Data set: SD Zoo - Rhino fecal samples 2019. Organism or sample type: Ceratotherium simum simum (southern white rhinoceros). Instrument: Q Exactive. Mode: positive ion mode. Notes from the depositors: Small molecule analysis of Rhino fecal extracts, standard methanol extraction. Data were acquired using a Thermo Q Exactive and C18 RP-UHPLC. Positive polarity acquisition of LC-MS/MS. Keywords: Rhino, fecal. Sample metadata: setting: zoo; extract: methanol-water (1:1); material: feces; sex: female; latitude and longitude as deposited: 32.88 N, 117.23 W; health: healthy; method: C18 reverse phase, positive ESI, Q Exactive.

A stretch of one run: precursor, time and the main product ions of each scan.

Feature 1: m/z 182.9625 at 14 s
(116.9883 89)
(134.9990 897)
(135.9998 96)
(144.9833 77)
(153.0096 602)
(158.9722 124)
(162.9939 999)
(163.9949 125)
(172.9782 153)
(176.9830 105)

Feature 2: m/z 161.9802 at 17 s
(60.0813 41)
(102.0915 28)
(103.0390 40)
(106.0652 27)
(130.0651 32)
(132.0809 54)
(133.0346 70)
(138.9638 61)
(156.9749 999)
(157.9756 51)

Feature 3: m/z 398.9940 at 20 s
(180.9043 65)
(180.9752 139)
(198.9854 999)
(199.9872 59)
(216.9964 173)
(240.9963 560)
(259.0064 275)
(301.0172 244)
(302.0179 45)
(319.0288 63)

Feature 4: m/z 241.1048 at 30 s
(83.0604 158)
(84.0813 219)
(101.0600 306)
(128.0318 134)
(141.1022 291)
(185.0339 140)
(196.0973 173)
(196.1468 145)
(223.1103 185)
(241.1049 999)

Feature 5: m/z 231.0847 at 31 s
(70.0653 67)
(84.0812 67)
(100.0758 79)
(140.9392 55)
(147.9206 70)
(180.1586 54)
(185.0713 113)
(195.0659 65)
(214.1432 79)
(231.0848 999)

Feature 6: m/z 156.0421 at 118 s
(72.9374 671)
(74.0967 183)
(90.9477 181)
(113.9638 999)
(115.9640 208)
(130.0632 134)
(131.9743 501)
(132.9756 96)
(133.9747 115)
(156.0421 877)

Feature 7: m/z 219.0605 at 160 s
(64.8899 37)
(83.0856 60)
(154.9408 58)
(156.0735 230)
(172.9519 76)
(174.0839 48)
(175.0746 51)
(201.0528 46)
(209.0766 77)
(219.0606 999)

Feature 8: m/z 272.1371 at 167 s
(163.0388 132)
(272.1370 999)

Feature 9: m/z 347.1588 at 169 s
(73.9680 95)
(184.9411 104)
(204.0635 344)
(265.0856 405)
(293.0829 148)
(311.0917 647)
(347.1588 999)

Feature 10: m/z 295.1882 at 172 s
(84.1007 57)
(159.0507 75)
(195.0991 76)
(237.1096 98)
(277.0863 107)
(292.8835 71)
(295.1881 999)

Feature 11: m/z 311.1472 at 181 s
(73.8902 51)
(123.0425 60)
(175.1987 65)
(181.0837 107)
(195.0813 64)
(202.0882 63)
(237.0895 61)
(265.0873 140)
(293.0816 100)
(311.1474 999)

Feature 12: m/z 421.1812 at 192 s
(97.1013 37)
(125.0961 33)
(189.1128 33)
(233.0762 999)
(234.0799 51)
(251.0870 82)
(337.1606 26)
(383.1648 272)
(384.1692 31)
(401.1759 138)

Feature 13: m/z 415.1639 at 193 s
(209.0481 29)
(209.0782 18)
(227.0591 256)
(228.0615 17)
(245.0698 999)
(246.0731 41)
(263.0804 530)
(264.0851 35)
(268.0854 19)
(415.1637 293)

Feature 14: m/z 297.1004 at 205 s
(107.0492 999)
(222.1003 239)
(233.0953 173)
(250.0940 366)
(251.1077 498)
(261.0909 197)
(268.1050 770)
(269.1078 256)
(279.1027 148)
(297.1017 564)

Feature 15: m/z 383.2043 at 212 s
(78.0268 48)
(275.3373 63)
(365.1927 156)
(370.7036 62)
(383.2080 999)

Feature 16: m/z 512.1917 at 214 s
(259.9473 64)
(395.1281 109)
(413.1348 127)
(423.1232 999)
(424.1271 98)
(429.4062 86)
(441.1329 270)
(459.1441 464)
(477.1536 135)

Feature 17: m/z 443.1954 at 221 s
(118.0864 47)
(160.0970 25)
(223.0629 27)
(241.0747 291)
(259.0855 999)
(260.0887 65)
(277.0962 714)
(278.0988 42)
(302.1942 19)
(443.1953 318)

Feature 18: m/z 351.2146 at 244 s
(186.8192 28)
(235.0946 31)
(351.2141 999)

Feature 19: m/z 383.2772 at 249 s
(62.0048 31)
(117.0713 39)
(123.0418 52)
(139.0837 34)
(177.1503 36)
(179.0668 40)
(383.2773 999)

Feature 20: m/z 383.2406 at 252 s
(118.8519 40)
(121.0638 43)
(123.0420 49)
(221.9320 52)
(383.2402 999)

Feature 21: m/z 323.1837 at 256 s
(73.0555 58)
(81.0703 101)
(83.0497 61)
(97.0644 61)
(100.8709 58)
(121.1008 77)
(177.0905 68)
(235.1298 79)
(265.1027 72)
(323.1838 999)

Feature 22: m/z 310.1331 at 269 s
(213.0802 78)
(231.0900 82)
(239.0959 96)
(251.0965 114)
(257.1053 55)
(269.1067 539)
(287.1170 919)
(288.1198 63)
(305.1276 999)
(306.1329 64)

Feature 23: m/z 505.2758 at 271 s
(87.0578 44)
(110.0486 45)
(123.0419 59)
(199.1465 50)
(253.1418 83)
(275.1234 999)
(275.1519 77)
(386.2706 133)
(387.2735 86)
(467.2589 67)

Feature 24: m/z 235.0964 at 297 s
(82.0731 41)
(84.9601 81)
(93.0700 57)
(95.0854 51)
(110.8824 42)
(119.0862 47)
(121.1012 49)
(189.0429 44)
(193.0497 52)
(235.0966 999)

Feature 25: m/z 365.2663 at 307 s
(132.0218 16)
(277.0193 16)
(307.1543 17)
(339.1684 15)
(365.2673 999)

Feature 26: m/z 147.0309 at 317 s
(64.9278 22)
(91.0543 18)
(97.0077 45)
(119.0494 20)
(119.0857 26)
(122.0192 60)
(123.9644 112)
(124.0151 999)
(142.0257 129)
(147.0310 33)

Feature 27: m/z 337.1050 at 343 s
(64.9780 62)
(90.8816 47)
(123.0416 57)
(268.0576 54)
(337.1042 999)

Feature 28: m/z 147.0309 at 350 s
(64.9278 41)
(97.0078 35)
(105.9538 23)
(119.0854 37)
(122.0192 62)
(123.9645 245)
(124.0151 999)
(130.0288 20)
(142.0258 143)
(147.0311 39)

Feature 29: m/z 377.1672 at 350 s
(56.9653 413)
(170.9636 344)
(188.9738 214)
(281.1793 250)
(295.1951 468)
(299.1897 733)
(313.2056 210)
(317.2001 364)
(359.1562 185)
(377.1672 999)

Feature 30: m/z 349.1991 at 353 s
(50.0569 61)
(65.9351 56)
(107.0494 100)
(130.8354 60)
(293.7666 66)
(294.1445 62)
(349.1996 999)

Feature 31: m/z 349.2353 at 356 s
(206.7615 67)
(309.0201 59)
(331.2635 133)
(337.9695 53)
(349.2353 999)

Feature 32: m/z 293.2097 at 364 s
(67.0546 76)
(81.0701 118)
(95.0494 73)
(95.0859 97)
(105.0698 77)
(107.0855 84)
(179.0687 81)
(235.0942 137)
(275.1995 71)
(293.2086 999)

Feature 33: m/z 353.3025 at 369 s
(75.9309 63)
(123.0413 101)
(137.0575 77)
(181.0836 126)
(295.1506 80)
(318.2406 84)
(353.3029 999)

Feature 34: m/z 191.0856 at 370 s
(56.9268 53)
(93.0698 80)
(121.1017 193)
(135.1167 112)
(191.0856 999)

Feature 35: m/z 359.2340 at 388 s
(123.0421 131)
(258.8782 71)
(320.2559 999)
(321.2589 669)

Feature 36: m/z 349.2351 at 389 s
(216.1417 64)
(349.2357 999)

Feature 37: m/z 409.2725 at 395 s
(57.0191 53)
(57.0575 57)
(76.9478 69)
(81.0701 90)
(107.0849 84)
(109.1017 80)
(123.0414 128)
(125.9597 86)
(391.2625 166)
(409.2713 999)

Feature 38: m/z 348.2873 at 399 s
(65.0760 54)
(94.8557 69)
(260.1623 69)
(306.7055 72)
(348.2888 999)

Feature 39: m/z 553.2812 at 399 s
(73.0501 41)
(80.0583 48)
(96.0973 46)
(115.1135 53)
(126.9850 56)
(448.7413 46)
(464.0451 48)
(523.2711 173)
(543.7555 66)
(553.2833 999)

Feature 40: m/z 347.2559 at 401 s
(69.9181 57)
(75.9618 59)
(147.9265 58)
(347.2564 999)

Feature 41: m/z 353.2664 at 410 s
(123.0418 83)
(179.0691 56)
(181.0838 112)
(196.2234 47)
(223.0950 46)
(230.1426 59)
(237.1101 71)
(244.9097 59)
(269.9814 61)
(353.2663 999)

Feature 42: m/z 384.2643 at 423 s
(123.0419 82)
(131.1533 32)
(137.0577 92)
(183.0200 30)
(216.1989 36)
(237.1094 50)
(269.0556 39)
(348.2878 999)
(349.2917 130)
(384.2642 45)

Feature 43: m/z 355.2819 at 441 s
(81.0699 60)
(95.0159 66)
(115.9987 56)
(184.1594 65)
(257.1946 63)
(282.2793 63)
(286.7491 56)
(309.1390 65)
(313.8536 69)
(355.2821 999)

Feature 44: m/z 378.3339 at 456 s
(58.0249 59)
(69.9756 57)
(76.9326 66)
(125.9094 68)
(147.0803 74)
(160.8014 78)
(195.8752 83)
(302.2466 101)
(314.7358 79)
(378.3350 999)

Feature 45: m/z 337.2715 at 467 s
(64.9778 496)
(109.1021 57)
(200.9526 71)
(223.0959 77)
(264.1832 57)
(267.7094 64)
(312.3720 58)
(337.2714 999)

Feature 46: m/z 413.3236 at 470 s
(120.9443 74)
(123.0414 119)
(154.0584 55)
(209.0784 85)
(324.2810 62)
(413.3230 999)

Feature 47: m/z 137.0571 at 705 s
(95.0607 908)
(95.0858 607)
(96.0556 674)
(96.0805 465)
(98.1007 509)
(108.0801 480)
(109.0759 804)
(110.0711 999)
(137.0565 861)

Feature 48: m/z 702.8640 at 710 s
(64.9781 14)
(74.9319 11)
(90.9767 543)
(158.9642 595)
(184.1503 13)
(226.9517 999)
(294.9397 39)
(362.9270 131)
(430.9156 21)

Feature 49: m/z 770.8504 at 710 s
(90.9767 438)
(127.1570 32)
(158.9643 593)
(226.9518 999)
(362.9274 171)
(430.9184 52)
(514.9863 46)

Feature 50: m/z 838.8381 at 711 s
(52.0363 43)
(56.0268 43)
(59.0366 44)
(90.9766 354)
(158.9643 460)
(226.9514 999)
(362.9259 208)
(430.9115 107)
